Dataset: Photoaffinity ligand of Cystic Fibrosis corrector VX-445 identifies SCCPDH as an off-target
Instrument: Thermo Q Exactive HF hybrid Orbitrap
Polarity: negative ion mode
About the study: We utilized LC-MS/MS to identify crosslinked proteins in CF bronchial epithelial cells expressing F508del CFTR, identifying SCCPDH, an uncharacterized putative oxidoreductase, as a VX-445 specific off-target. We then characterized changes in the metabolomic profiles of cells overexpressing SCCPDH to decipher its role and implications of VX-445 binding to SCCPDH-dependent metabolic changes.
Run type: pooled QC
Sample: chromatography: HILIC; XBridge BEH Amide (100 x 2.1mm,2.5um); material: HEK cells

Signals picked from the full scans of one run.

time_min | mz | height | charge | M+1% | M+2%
0.02 | 223.798 | 1.1e5 | - | - | -
0.02 | 159.886 | 9.6e4 | - | - | -
0.02 | 161.884 | 5.0e4 | - | - | -
0.02 | 236.759 | 1.3e5 | - | - | -
0.02 | 221.800 | 9.0e4 | - | - | -
0.02 | 224.909 | 7.3e4 | - | - | -
0.02 | 225.796 | 6.4e4 | - | - | -
0.02 | 207.918 | 1.2e5 | - | - | -
0.02 | 353.849 | 1.0e5 | - | - | -
0.02 | 210.884 | 3.0e4 | - | - | -
0.02 | 163.928 | 4.0e4 | - | - | -
0.02 | 192.932 | 2.9e4 | - | - | -
0.02 | 484.771 | 2.6e4 | - | - | -
0.03 | 554.719 | 1.1e5 | - | - | -
0.03 | 484.790 | 6.6e4 | - | - | -
0.03 | 472.761 | 3.3e4 | - | - | -
0.03 | 586.692 | 4.8e4 | - | - | -
0.03 | 191.928 | 3.4e4 | - | - | -
0.04 | 307.856 | 7.0e4 | - | - | -
0.04 | 334.864 | 1.7e5 | - | - | -
0.04 | 340.854 | 5.1e4 | - | - | -
0.04 | 324.835 | 2.8e4 | - | - | -
0.04 | 552.724 | 2.7e4 | 1 | 50 | -
0.04 | 335.862 | 1.1e5 | - | - | -
0.04 | 98.907 | 1.0e5 | - | - | -
0.04 | 308.864 | 7.7e4 | - | - | -
0.04 | 328.827 | 7.3e4 | - | - | -
0.04 | 628.721 | 6.3e4 | - | - | -
0.04 | 100.953 | 2.6e4 | - | - | -
0.05 | 481.793 | 3.5e4 | - | - | -
0.06 | 106.040 | 1.5e5 | - | - | -
0.12 | 106.041 | 1.7e5 | - | - | -
0.17 | 106.041 | 1.7e5 | - | - | -
0.24 | 106.040 | 1.9e5 | - | - | -
0.33 | 106.041 | 1.4e5 | - | - | -
0.33 | 116.928 | 1.5e5 | - | - | -
0.38 | 106.041 | 1.6e5 | - | - | -
0.40 | 106.041 | 1.5e5 | - | - | -
0.42 | 106.041 | 1.4e5 | - | - | -
0.46 | 106.041 | 1.1e5 | - | - | -
0.48 | 106.041 | 8.7e4 | - | - | -
0.55 | 83.025 | 2.6e4 | - | - | -
0.58 | 106.041 | 1.8e5 | - | - | -
0.61 | 106.041 | 1.6e5 | - | - | -
0.66 | 106.040 | 1.2e5 | - | - | -
0.67 | 173.926 | 2.8e4 | - | - | -
0.72 | 106.041 | 1.7e5 | - | - | -
0.73 | 117.928 | 2.7e4 | - | - | -
0.74 | 106.041 | 1.9e5 | - | - | -
0.75 | 116.928 | 2.2e5 | - | - | -
0.78 | 106.041 | 1.7e5 | - | - | -
0.82 | 106.041 | 1.2e5 | - | - | -
0.85 | 106.041 | 2.0e5 | - | - | -
0.85 | 164.836 | 5.0e4 | - | - | -
0.89 | 115.920 | 3.2e4 | - | - | -
0.95 | 106.041 | 2.3e5 | - | - | -
0.99 | 106.041 | 7.5e4 | - | - | -
1.04 | 106.041 | 1.3e5 | - | - | -
1.05 | 160.841 | 1.6e5 | - | - | -
1.06 | 106.040 | 1.9e5 | - | - | -
1.08 | 146.965 | 4.3e4 | - | - | -
1.09 | 162.839 | 1.5e5 | - | - | -
1.10 | 106.040 | 1.2e5 | - | - | -
1.13 | 106.041 | 1.1e5 | - | - | -
1.13 | 144.964 | 2.6e4 | - | - | -
1.15 | 106.041 | 1.2e5 | - | - | -
1.16 | 489.278 | 9.5e4 | 1 | 35 | -
1.18 | 543.056 | 2.6e4 | - | - | -
1.19 | 589.063 | 6.0e4 | 1 | 34 | -
1.19 | 485.069 | 1.5e5 | 1 | 22 | -
1.19 | 603.115 | 3.7e4 | - | - | -
1.19 | 447.092 | 3.2e4 | - | - | -
1.19 | 365.024 | 2.9e4 | - | - | -
1.19 | 557.109 | 2.8e4 | - | - | -
1.20 | 403.066 | 8.5e4 | 1 | 22 | -
1.20 | 596.228 | 7.8e4 | 1 | 38 | -
1.20 | 581.141 | 7.0e4 | 1 | 40 | 28
1.20 | 655.161 | 6.9e4 | 1 | 61 | 36
1.20 | 421.227 | 6.5e4 | - | - | -
1.20 | 507.122 | 5.4e4 | 1 | 38 | -
1.20 | 387.098 | 4.4e4 | - | - | -
1.20 | 825.110 | 4.3e4 | 1 | 48 | -
1.21 | 195.999 | 1.8e5 | - | - | -
1.21 | 149.009 | 1.8e5 | - | - | -
1.21 | 91.022 | 1.6e5 | - | - | -
1.21 | 314.078 | 1.5e5 | - | - | -
1.21 | 419.051 | 1.3e5 | 1 | 30 | 24
1.21 | 315.075 | 8.9e4 | - | - | -
1.21 | 521.083 | 8.8e4 | 1 | 50 | 31
1.21 | 166.040 | 8.4e4 | - | - | -
1.21 | 473.283 | 7.7e4 | 1 | 32 | -
1.21 | 170.028 | 7.1e4 | - | - | -
1.21 | 225.025 | 5.8e4 | - | - | -
1.21 | 729.180 | 5.7e4 | 1 | 55 | 47
1.21 | 98.949 | 5.0e4 | - | - | -
1.21 | 803.199 | 4.6e4 | 1 | 65 | 68
1.21 | 433.103 | 4.6e4 | - | - | -
1.21 | 493.069 | 4.5e4 | 1 | 43 | -
1.21 | 359.084 | 4.5e4 | - | - | -
1.21 | 321.211 | 3.4e4 | - | - | -
1.21 | 394.976 | 2.4e4 | - | - | -
1.21 | 167.019 | 2.4e4 | - | - | -
1.22 | 371.066 | 2.2e5 | 1 | 30 | 16
1.22 | 240.058 | 1.2e5 | - | - | -
1.22 | 241.056 | 1.1e5 | - | - | -
1.22 | 345.032 | 1.0e5 | - | - | -
1.22 | 479.214 | 7.4e4 | - | - | -
1.22 | 224.027 | 7.2e4 | - | - | -
1.22 | 279.164 | 6.2e4 | - | - | -
1.22 | 553.251 | 5.9e4 | 1 | 29 | -
1.22 | 297.244 | 5.6e4 | - | - | -
1.22 | 389.077 | 5.6e4 | - | - | -
1.22 | 435.082 | 5.0e4 | - | - | -
1.22 | 269.212 | 4.0e4 | - | - | -
1.22 | 565.287 | 3.5e4 | - | - | -
1.22 | 250.145 | 3.2e4 | - | - | -
1.22 | 307.195 | 2.6e4 | - | - | -
1.24 | 225.007 | 1.3e5 | - | - | -
1.24 | 309.174 | 1.3e5 | - | - | -
1.24 | 298.046 | 8.5e4 | - | - | -
1.24 | 285.065 | 6.6e4 | - | - | -
1.24 | 507.030 | 6.6e4 | 1 | 48 | 39
1.24 | 299.043 | 5.8e4 | - | - | -
1.24 | 239.129 | 5.7e4 | - | - | -
1.24 | 247.044 | 5.2e4 | - | - | -
1.24 | 337.205 | 4.8e4 | - | - | -
1.24 | 581.048 | 4.2e4 | - | - | -
1.24 | 421.031 | 3.8e4 | - | - | -
1.24 | 501.000 | 3.3e4 | - | - | -
1.24 | 208.098 | 2.7e4 | - | - | -
1.24 | 255.233 | 2.4e4 | - | - | -
1.26 | 195.810 | 1.9e5 | - | - | -
1.26 | 463.219 | 1.8e5 | - | - | -
1.26 | 199.805 | 1.4e5 | - | - | -
1.26 | 417.211 | 1.3e5 | - | - | -
1.26 | 537.256 | 1.2e5 | - | - | -
1.26 | 255.822 | 1.0e5 | - | - | -
1.26 | 257.819 | 9.4e4 | - | - | -
1.26 | 389.182 | 8.5e4 | - | - | -
1.26 | 315.058 | 8.5e4 | - | - | -
1.26 | 509.224 | 8.5e4 | - | - | -
1.26 | 391.161 | 8.3e4 | - | - | -
1.26 | 271.228 | 7.5e4 | - | - | -
1.26 | 435.224 | 7.0e4 | - | - | -
1.26 | 521.261 | 6.6e4 | - | - | -
1.26 | 353.200 | 6.6e4 | - | - | -
1.26 | 375.025 | 6.1e4 | - | - | -
1.26 | 283.080 | 5.9e4 | - | - | -
1.26 | 285.207 | 5.3e4 | - | - | -
1.26 | 509.260 | 5.2e4 | - | - | -
1.26 | 465.198 | 5.0e4 | - | - | -
1.26 | 361.063 | 4.6e4 | - | - | -
1.26 | 449.043 | 4.6e4 | - | - | -
1.26 | 423.188 | 4.5e4 | - | - | -
1.26 | 451.183 | 4.5e4 | - | - | -
1.26 | 357.015 | 4.4e4 | - | - | -
1.26 | 505.051 | 4.1e4 | - | - | -
1.26 | 497.026 | 4.0e4 | - | - | -
1.26 | 595.298 | 4.0e4 | - | - | -
1.26 | 451.219 | 3.9e4 | - | - | -
1.26 | 491.214 | 3.8e4 | - | - | -
1.26 | 475.219 | 3.8e4 | - | - | -
1.26 | 505.266 | 3.6e4 | - | - | -
1.26 | 259.816 | 3.4e4 | - | - | -
1.26 | 431.193 | 3.2e4 | - | - | -
1.26 | 249.150 | 3.1e4 | - | - | -
1.26 | 295.155 | 3.1e4 | - | - | -
1.26 | 549.256 | 3.0e4 | - | - | -
1.26 | 467.015 | 2.9e4 | - | - | -
1.26 | 451.039 | 2.9e4 | - | - | -
1.26 | 519.245 | 2.8e4 | - | - | -
1.26 | 434.012 | 2.6e4 | - | - | -
1.26 | 294.983 | 2.6e4 | - | - | -
1.26 | 230.988 | 2.5e4 | - | - | -
1.26 | 318.983 | 2.4e4 | - | - | -
1.26 | 507.244 | 2.4e4 | - | - | -
1.29 | 447.224 | 1.1e5 | - | - | -
1.29 | 243.160 | 1.1e5 | - | - | -
1.29 | 211.097 | 9.8e4 | - | - | -
1.29 | 403.197 | 7.2e4 | - | - | -
1.29 | 167.836 | 7.1e4 | - | - | -
1.29 | 241.144 | 6.8e4 | - | - | -
1.29 | 493.230 | 6.5e4 | - | - | -
1.29 | 375.166 | 6.2e4 | - | - | -
1.29 | 373.187 | 5.9e4 | - | - | -
1.29 | 243.124 | 5.5e4 | - | - | -
1.29 | 239.092 | 5.2e4 | - | - | -
1.29 | 377.145 | 5.1e4 | - | - | -
1.29 | 449.203 | 5.0e4 | - | - | -
1.29 | 611.293 | 5.0e4 | - | - | -
1.29 | 405.177 | 3.9e4 | - | - | -
1.29 | 403.161 | 3.9e4 | - | - | -
1.29 | 144.923 | 3.8e4 | - | - | -
1.29 | 433.208 | 3.8e4 | - | - | -
1.29 | 199.133 | 3.6e4 | - | - | -
1.29 | 451.022 | 3.6e4 | - | - | -
1.29 | 315.181 | 3.5e4 | - | - | -
1.29 | 271.192 | 3.5e4 | - | - | -
1.29 | 447.187 | 3.4e4 | - | - | -
1.29 | 347.014 | 3.4e4 | - | - | -
